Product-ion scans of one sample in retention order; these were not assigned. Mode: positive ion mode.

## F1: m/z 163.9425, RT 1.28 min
	80.9468 91
	84.9599 1000
	100.9312 86
	107.0627 88
	118.9670 93
	120.0799 54
	122.0841 106
	130.0303 124
	134.9443 83
	146.0226 86

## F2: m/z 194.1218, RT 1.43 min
	82.9322 80
	92.8965 88
	100.9428 80
	107.0478 590
	108.0552 101
	116.9371 111
	132.9068 99
	135.0443 1000
	135.0907 53
	142.0172 74
	149.9503 97
	154.9675 78
	156.9769 84
	161.9816 92
	164.1048 69
	165.9044 74
	167.9162 61
	174.9827 71
	176.0658 92

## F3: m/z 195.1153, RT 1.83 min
	107.0498 716
	114.9481 75
	115.0363 106
	118.9544 97
	119.9567 62
	123.0996 101
	135.0425 1000
	136.0484 141
	137.0428 93
	138.9547 108
	150.9720 86
	154.0790 95
	165.1163 66
	174.8627 70
	177.9061 93
	178.9115 75
	188.9211 95
	193.0126 84

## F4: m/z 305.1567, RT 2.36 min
	84.0450 87
	84.0800 65
	85.0836 61
	91.0556 81
	109.1021 63
	120.0803 81
	136.9233 65
	152.0766 67
	169.0957 63
	176.0346 103
	176.1164 75
	179.0262 93
	189.8683 87
	190.9451 61
	197.9097 87
	201.0464 81
	210.9356 103
	220.8648 79
	235.0486 89
	240.9100 83
	248.9245 75
	253.1675 77
	256.8787 69
	262.9253 59
	267.8756 79
	271.9079 63
	286.8497 67
	305.1553 1000

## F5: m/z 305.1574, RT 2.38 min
	84.0818 195
	84.9575 67
	100.0815 78
	115.0853 73
	122.0724 56
	129.1068 57
	143.8600 73
	165.1359 65
	168.8563 70
	185.1096 65
	185.9699 77
	186.9462 61
	195.0714 51
	196.0476 53
	203.0195 73
	227.9259 69
	229.9694 70
	238.2238 72
	240.0016 64
	245.8910 80
	248.9751 53
	258.9245 61
	275.0948 77
	277.9840 53
	280.8773 57
	288.9705 54
	298.9331 75
	305.1587 1000

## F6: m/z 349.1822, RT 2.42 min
	84.0451 72
	84.0800 203
	112.0762 89
	124.9907 60
	129.1036 76
	140.0697 99
	158.9282 72
	171.0093 70
	198.9703 83
	204.9511 99
	219.9703 66
	227.0229 105
	233.8540 93
	236.1430 64
	248.9294 83
	249.8895 64
	254.1618 66
	258.2046 97
	259.9758 145
	270.9741 68
	286.3473 76
	291.9461 76
	293.0835 64
	296.8992 80
	300.9200 89
	324.8914 101
	331.9519 86
	349.1816 1000

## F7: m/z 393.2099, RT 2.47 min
	84.0810 74
	91.0552 83
	110.0687 68
	134.0944 101
	138.1019 72
	140.0372 66
	164.9284 63
	169.0320 102
	171.0023 68
	191.0405 108
	211.0155 114
	221.9677 72
	238.8688 66
	250.9374 99
	259.1353 129
	260.9501 85
	266.9253 68
	270.0685 76
	292.9508 89
	306.9891 89
	311.8831 97
	312.8748 66
	314.8747 91
	319.1595 65
	331.2215 66
	340.1450 95
	352.9600 83
	393.2112 1000

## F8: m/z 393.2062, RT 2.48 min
	84.0812 159
	120.9786 104
	129.0374 87
	133.0622 91
	140.1068 76
	140.9879 94
	156.1171 89
	194.9385 78
	213.1728 78
	238.8644 74
	243.1275 96
	243.8646 98
	246.1769 83
	254.8533 98
	258.7920 54
	258.9025 59
	270.9765 87
	284.1296 83
	290.9106 65
	300.9554 76
	303.1788 70
	319.8573 76
	335.2901 61
	340.9872 61
	363.8925 87
	375.0261 57
	382.1327 113
	393.2097 1000

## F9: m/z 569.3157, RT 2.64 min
	91.0559 65
	140.9741 113
	190.9669 100
	226.9339 93
	243.9461 95
	249.1940 60
	255.0530 75
	265.1704 108
	266.9150 83
	288.9250 88
	296.8803 148
	321.0894 115
	336.8630 68
	342.9614 98
	408.1942 123
	411.7587 83
	412.8779 75
	465.9470 68
	466.8154 78
	484.8535 50
	554.2932 78
	569.3133 1000

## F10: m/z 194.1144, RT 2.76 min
	76.9305 91
	80.9905 68
	97.0878 83
	107.0483 673
	108.0781 130
	116.9317 107
	135.0438 1000
	136.0508 197
	150.9378 99
	153.0786 62
	186.9334 52
	189.0417 99

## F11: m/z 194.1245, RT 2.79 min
	83.9744 50
	85.0074 42
	99.9837 72
	107.0496 514
	108.0543 127
	117.0591 88
	122.0127 70
	132.9587 90
	135.0436 1000
	135.0921 92
	136.0443 151
	148.9408 72
	149.0586 62
	186.9860 74

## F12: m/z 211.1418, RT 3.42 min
	80.9929 110
	84.9598 1000
	86.0939 99
	90.9010 99
	97.9875 124
	105.0701 113
	114.0873 107
	122.9481 105
	125.9858 201
	132.9279 121
	133.0140 80
	138.9640 110
	140.9581 201
	153.0898 91
	154.9088 179
	155.1521 143
	157.0189 96
	157.8961 91
	158.9918 80
	168.9387 127
	168.9572 154
	170.9556 77
	178.9718 127
	185.1656 113
	186.0883 96
	188.0196 91
	194.9118 118
	211.1457 113

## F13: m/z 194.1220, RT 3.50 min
	84.9602 75
	94.0645 49
	98.0605 49
	98.9745 65
	103.9537 56
	107.0492 642
	108.0547 62
	118.9442 43
	125.0289 67
	125.9789 54
	135.0436 1000
	136.0503 156
	138.0275 83
	141.9527 34
	163.0711 44
	170.9155 59
	171.0458 44
	173.0457 35
	182.9398 49
	190.8994 41

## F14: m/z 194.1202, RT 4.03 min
	82.9355 104
	90.0446 57
	98.0588 63
	100.9878 70
	107.0490 807
	108.0524 91
	121.0745 57
	123.0927 73
	133.0643 57
	135.0424 1000
	149.0474 68
	150.9727 44
	170.9629 67

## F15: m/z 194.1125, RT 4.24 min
	77.0370 53
	107.0488 656
	119.0831 78
	135.0444 1000
	135.9414 70
	136.9394 93
	140.9978 81
	152.0429 53
	190.9669 100

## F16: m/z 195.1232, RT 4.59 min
	91.0513 61
	107.0497 468
	109.0568 66
	135.0436 1000
	136.0467 192
	136.1267 34
	137.9617 60
	142.1675 37
	170.9265 54
	174.8804 43
	193.0481 51

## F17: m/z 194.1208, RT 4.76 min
	97.9917 58
	103.0297 89
	107.0497 522
	115.0060 39
	133.1024 46
	135.0443 1000
	136.0471 308
	149.0528 124
	194.1220 222

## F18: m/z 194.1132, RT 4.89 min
	98.0567 68
	103.0532 65
	103.9103 62
	107.0497 468
	113.9408 52
	122.0190 60
	130.0676 70
	130.9147 63
	133.0615 80
	134.9406 40
	135.0181 52
	135.0440 1000
	136.0462 102
	140.9866 75
	160.9247 62
	169.1351 48
	170.9289 43

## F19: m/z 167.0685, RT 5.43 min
	84.9598 1000
	95.0469 101
	97.9889 50
	98.0553 45
	104.9744 47
	118.0637 82
	120.0792 155
	121.0264 51
	123.0947 61

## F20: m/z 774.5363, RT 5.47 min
	90.9770 136
	157.0827 81
	182.9390 56
	183.1519 50
	284.1262 62
	287.3542 48
	296.8865 46
	298.9691 59
	310.8984 97
	313.7714 53
	323.1656 48
	366.1171 50
	394.8902 55
	409.9239 46
	424.8527 66
	434.8843 63
	436.8832 113
	436.9739 56
	437.0787 83
	437.1954 1000
	438.1967 206
	448.8675 71
	482.7284 46
	541.8501 78
	556.7584 46
	586.3883 53
	708.0364 53
	747.7137 70

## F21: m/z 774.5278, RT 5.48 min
	86.0938 73
	90.9755 156
	157.0797 69
	170.0933 76
	226.9500 212
	227.9538 65
	233.1109 76
	329.1915 89
	330.9033 91
	346.8860 91
	362.9249 83
	434.9354 102
	437.1329 87
	437.1908 1000
	438.1925 365
	441.0220 65
	481.2885 91
	502.8230 87
	522.2516 65
	616.3105 85
	628.8560 82
	641.7724 83
	650.7871 91
	658.6890 67
	671.4171 74
	710.3171 71
	755.7573 64
	764.7145 65

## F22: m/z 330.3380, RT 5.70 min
	102.0937 77
	131.0085 80
	131.0490 53
	154.0581 64
	160.9032 33
	186.9249 70
	226.9446 48
	240.9218 64
	256.8717 50
	267.0213 50
	283.8745 33
	284.2996 77
	285.0778 41
	288.8753 43
	300.1647 46
	312.3251 114
	330.3334 1000

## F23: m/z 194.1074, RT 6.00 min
	107.0486 396
	135.0429 1000
	136.0463 110
	136.9582 41
	160.9104 39
	164.9359 52

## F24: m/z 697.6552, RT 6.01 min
	90.9745 94
	128.9525 107
	158.9668 92
	206.0511 89
	209.1498 89
	218.9197 79
	226.9497 240
	249.1584 87
	288.1140 87
	288.8803 102
	306.8409 153
	318.9856 117
	323.1733 112
	360.3222 1000
	360.8577 166
	361.2132 151
	361.3242 135
	363.6603 87
	377.0437 133
	422.8384 99
	425.0940 138
	428.8433 120
	445.0108 89
	451.9958 89
	458.8885 89
	501.0369 89
	620.3340 79
	678.7592 105

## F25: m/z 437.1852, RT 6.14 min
	90.9763 870
	153.0943 1000
	156.9635 848
	252.8770 478
	255.1714 804
	258.9444 478
	275.0872 804
	309.2342 717
	435.1717 761
	435.2701 456
	435.2901 587

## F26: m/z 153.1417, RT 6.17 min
	86.9913 380
	94.0660 435
	96.0820 1000
	98.0805 435
	115.9260 293
	124.0901 533
	134.0007 217
	151.0503 391

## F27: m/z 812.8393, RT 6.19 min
	82.9425 68
	90.9749 90
	128.9533 161
	172.0579 65
	184.0733 1000
	185.0860 65
	197.0763 71
	200.9502 192
	226.9520 139
	231.9585 55
	254.9504 64
	264.2649 70
	264.9189 56
	326.9469 61
	336.9305 132
	345.1644 56
	370.8230 68
	394.8999 55
	400.9962 55
	404.9109 114
	445.1143 58
	458.7851 59
	543.2228 61
	572.9162 56
	577.0784 62
	634.8498 58
	732.7390 65
	760.9547 65

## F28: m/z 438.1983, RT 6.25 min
	128.9538 159
	140.1425 173
	160.0042 97
	220.9276 168
	236.9379 186
	237.1172 164
	267.0640 150
	298.1097 133
	375.8162 137
	412.2023 168
	436.3594 155
	438.2033 1000

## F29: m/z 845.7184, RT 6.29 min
	85.0515 70
	90.9746 127
	106.9703 56
	120.0809 48
	140.0382 77
	158.9615 168
	166.0603 60
	184.0738 1000
	185.0784 94
	186.0780 61
	226.9424 75
	238.9276 74
	302.9712 46
	304.9087 64
	336.9292 70
	361.3275 52
	421.8420 66
	434.9299 46
	438.1974 55
	457.1113 57
	505.9569 48
	512.9528 53
	572.9709 56
	598.6277 59
	640.9594 47
	662.6154 62
	752.3282 77
	799.3911 51

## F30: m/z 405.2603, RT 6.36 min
	106.0632 44
	180.9579 40
	200.9536 44
	213.0831 64
	264.2734 35
	267.1247 38
	293.1375 161
	346.7833 50
	405.2594 1000

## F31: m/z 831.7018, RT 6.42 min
	80.9750 30
	124.9989 68
	184.0724 1000
	185.0761 106
	216.9438 45
	226.9500 136
	282.2994 34
	412.8471 33
	536.8973 38
	689.6312 51
	776.5948 59

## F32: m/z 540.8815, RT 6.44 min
	84.0184 57
	88.0763 68
	91.0516 99
	102.0965 55
	140.0668 64
	158.9628 55
	200.9520 1000
	224.8821 104
	226.8760 70
	226.9524 70
	232.0934 76
	270.8857 61
	284.2851 61
	292.1955 59
	310.2077 72
	311.3091 61
	326.9127 70
	336.9239 117
	337.9865 66
	339.2017 87
	346.7879 108
	358.0311 51
	411.1457 61
	455.3247 78
	537.3467 104
	538.3484 83
	539.2780 102
	539.3369 76

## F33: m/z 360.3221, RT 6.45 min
	79.0011 368
	90.9782 1000
	121.0498 226
	143.0485 308
	158.9641 421
	219.1047 203
	226.9455 203
	248.1007 158
	271.0331 233
	279.0928 301
	332.3229 211
	358.3591 368

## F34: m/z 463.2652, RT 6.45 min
	95.0474 76
	111.9717 85
	125.0569 118
	132.9633 83
	158.9603 99
	171.0658 64
	200.9521 121
	225.0393 102
	231.0460 92
	250.1802 83
	299.0695 104
	339.2084 121
	347.2256 109
	393.2366 170
	460.3417 104
	461.2827 64
	461.3169 97
	463.2632 1000

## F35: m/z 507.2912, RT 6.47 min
	80.9478 75
	120.0789 91
	128.9530 84
	133.0857 104
	135.0059 150
	164.8970 82
	174.9563 68
	184.8855 249
	185.8897 79
	193.0927 104
	215.0902 84
	242.9498 77
	254.2475 70
	258.1217 68
	264.9255 82
	298.1348 95
	331.0982 91
	334.2066 75
	360.2317 93
	392.2080 116
	393.2058 95
	403.2423 63
	437.1926 70
	443.3124 77
	447.2886 75
	504.9774 75
	505.2718 91
	507.2915 1000

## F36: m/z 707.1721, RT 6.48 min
	90.9744 163
	98.9801 100
	130.9540 121
	146.0674 95
	158.9626 226
	184.0742 1000
	185.0743 245
	200.9504 471
	202.9719 111
	216.9132 95
	226.9511 445
	298.9554 182
	325.1345 84
	357.2088 105
	388.9211 137
	404.9062 76
	416.1269 113
	442.8781 105
	563.7477 79
	565.5049 74
	578.9156 79
	624.1436 76
	626.5976 79
	643.2445 87
	673.5029 74
	691.1642 89
	703.4689 87
	707.1738 400

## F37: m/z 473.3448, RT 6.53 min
	139.0753 39
	158.9653 73
	184.8908 27
	200.9518 229
	201.9524 31
	224.8828 33
	227.2015 45
	252.8768 51
	255.2371 45
	271.0711 38
	271.2039 29
	285.8412 40
	294.8551 36
	319.1346 31
	336.9871 35
	340.2050 69
	453.3217 25
	471.3299 114
	471.3658 37
	473.3423 1000

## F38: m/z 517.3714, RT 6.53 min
	81.0698 55
	121.1015 74
	128.9575 61
	132.9840 33
	158.9625 64
	174.9528 121
	179.0695 73
	184.8878 68
	223.0471 41
	224.9366 51
	227.9489 40
	244.9797 66
	268.8766 69
	272.1279 51
	286.8396 83
	401.1037 43
	472.0723 43
	474.0555 68
	504.3494 60
	514.4931 53
	515.3597 89
	515.4160 79
	517.3685 1000

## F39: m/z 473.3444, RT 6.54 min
	90.9757 61
	128.9550 58
	135.0010 120
	140.0697 60
	160.1220 52
	179.9446 37
	184.8874 46
	195.0004 43
	200.9515 291
	224.9586 60
	226.9537 42
	227.2034 73
	269.1375 49
	280.0531 46
	283.9641 49
	307.2209 60
	339.1989 54
	375.7456 39
	381.7420 31
	415.3006 138
	467.2086 91
	471.1895 51
	471.2230 42
	471.3245 45
	473.3481 1000

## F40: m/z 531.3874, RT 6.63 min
	104.0533 35
	158.9647 124
	167.0746 42
	184.8891 29
	190.9274 63
	192.9201 21
	200.9481 35
	224.8854 28
	226.9444 24
	256.2711 30
	258.9557 31
	262.8602 30
	268.2690 49
	284.8393 20
	347.0413 29
	356.1615 20
	362.9195 23
	363.1432 24
	399.1793 22
	407.0438 45
	417.2292 35
	469.2403 22
	529.3585 93
	531.3871 1000

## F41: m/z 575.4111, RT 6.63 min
	109.0974 79
	123.0397 63
	128.9549 35
	139.9931 85
	171.0776 63
	184.8853 53
	200.9485 48
	210.1811 63
	226.9515 83
	238.1711 53
	264.2648 64
	300.2913 75
	303.1382 50
	303.9558 69
	342.2094 56
	346.7841 77
	371.2101 64
	382.2158 66
	479.3643 39
	481.3889 43
	517.3631 53
	566.9954 42
	572.4820 39
	573.3934 53
	575.4133 1000

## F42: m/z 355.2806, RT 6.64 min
	77.0071 116
	81.0012 39
	83.0287 16
	97.1037 33
	105.0366 47
	114.0904 39
	129.0730 54
	149.0649 30
	156.0347 27
	158.9634 34
	184.0618 35
	185.0985 40
	193.1305 28
	203.1089 32
	218.9194 25
	230.1429 37
	267.1446 21
	269.0843 28
	313.2160 24
	338.1355 32
	338.3411 17
	353.2850 21
	355.2817 1000

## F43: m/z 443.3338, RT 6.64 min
	128.9481 14
	131.0827 16
	139.0737 11
	149.1311 21
	171.0595 13
	179.0679 16
	236.9911 16
	252.8773 12
	263.1154 16
	326.9877 16
	344.9948 13
	376.3112 18
	379.1833 16
	383.7192 18
	399.2369 17
	441.2676 18
	441.3197 42
	443.3318 1000

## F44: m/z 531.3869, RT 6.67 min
	158.9590 16
	168.9463 13
	179.1190 10
	184.0474 12
	200.9517 113
	245.1073 20
	255.2482 15
	262.8764 33
	283.2575 15
	302.8674 18
	303.1625 31
	312.9132 25
	334.8448 19
	382.3347 18
	393.0360 9
	473.3323 21
	487.3147 18
	510.2149 10
	527.2521 10
	529.0205 10
	529.3821 17
	531.3868 1000

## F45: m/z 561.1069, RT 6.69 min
	90.9767 323
	123.0416 444
	128.9589 404
	156.9827 485
	177.0726 414
	184.8852 293
	200.9553 667
	227.2001 374
	247.0917 363
	286.9005 434
	296.2878 495
	307.1554 283
	310.3102 323
	330.9302 242
	359.2094 343
	362.8456 384
	379.2776 323
	393.2244 273
	417.0385 232
	484.8649 222
	494.1237 283
	505.1533 313
	505.3125 303
	513.2231 222
	529.2957 353
	559.3868 232
	561.1083 1000

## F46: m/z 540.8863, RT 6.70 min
	88.0769 53
	123.0446 55
	158.9720 41
	160.9265 53
	184.8879 99
	196.0940 51
	200.9509 1000
	204.0651 50
	223.0610 106
	224.0726 40
	226.9492 105
	239.1279 41
	256.2680 259
	264.2742 51
	268.9333 56
	274.2678 38
	281.0925 42
	283.2584 104
	284.2940 63
	285.0085 40
	300.1894 42
	305.9875 60
	311.2966 294
	312.2926 85
	336.9388 45
	336.9886 37
	469.1192 38
	538.2766 52

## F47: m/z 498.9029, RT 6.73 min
	83.0581 108
	90.9761 1000
	132.0059 96
	158.9676 618
	182.8983 91
	184.8913 135
	185.0487 108
	212.2347 52
	226.2844 52
	226.8725 123
	226.9520 470
	252.8750 271
	260.1675 67
	269.2532 199
	283.2313 81
	284.2727 116
	291.1466 96
	294.8660 89
	295.1549 113
	399.2590 148
	423.2312 62
	429.2672 79
	496.3265 99
	496.8159 94

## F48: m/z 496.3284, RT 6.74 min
	90.9763 968
	158.0170 94
	158.9641 1000
	176.9724 66
	184.8883 57
	191.0049 98
	191.9712 66
	209.0766 82
	212.2420 73
	213.2375 50
	226.8760 85
	226.9512 542
	231.2512 82
	240.2684 60
	269.2557 140
	289.1532 80
	346.7959 96
	358.1466 55
	364.0583 80
	421.2339 73
	479.2451 69
	494.4878 101
	496.3284 69

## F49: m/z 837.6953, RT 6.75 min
	90.9766 130
	146.9813 144
	158.9663 88
	184.0735 244
	186.0816 61
	226.9521 1000
	227.9556 98
	294.9423 81
	323.0419 51
	336.9266 57
	362.9275 424
	363.9507 57
	430.9097 106
	431.9143 78
	477.1977 50
	498.1601 55
	532.3168 53
	622.0784 59
	632.6516 94
	654.6125 267
	655.6130 159
	656.6114 254
	658.5969 51
	778.6064 461
	779.6124 269
	780.5682 84
	780.6254 57
	781.5822 137

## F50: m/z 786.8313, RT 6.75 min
	86.0972 70
	104.1022 85
	146.9786 85
	158.9632 149
	174.9556 314
	184.0730 1000
	200.9557 178
	226.9607 149
	234.9002 76
	242.9362 244
	244.9605 70
	266.8790 83
	269.8231 78
	277.1789 72
	310.9249 391
	311.0502 74
	312.9329 87
	378.9132 350
	419.2478 78
	446.7157 78
	446.9028 219
	469.2538 91
	499.1467 70
	504.8921 89
	601.5021 115
	651.4700 96
	690.6475 110
	783.4913 78

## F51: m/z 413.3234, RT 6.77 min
	135.0766 493
	135.1206 640
	168.0633 440
	211.0356 1000
	280.0306 360
	302.8620 440
	345.1320 293
	345.2398 467
	384.1097 574
	411.2131 440

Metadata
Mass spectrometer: maXis
Study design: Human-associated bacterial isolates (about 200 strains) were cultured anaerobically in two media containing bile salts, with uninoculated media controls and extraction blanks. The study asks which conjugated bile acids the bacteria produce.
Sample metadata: run type: blank; method: polar C18 reverse phase, positive ESI, maXis Q-ToF
Title: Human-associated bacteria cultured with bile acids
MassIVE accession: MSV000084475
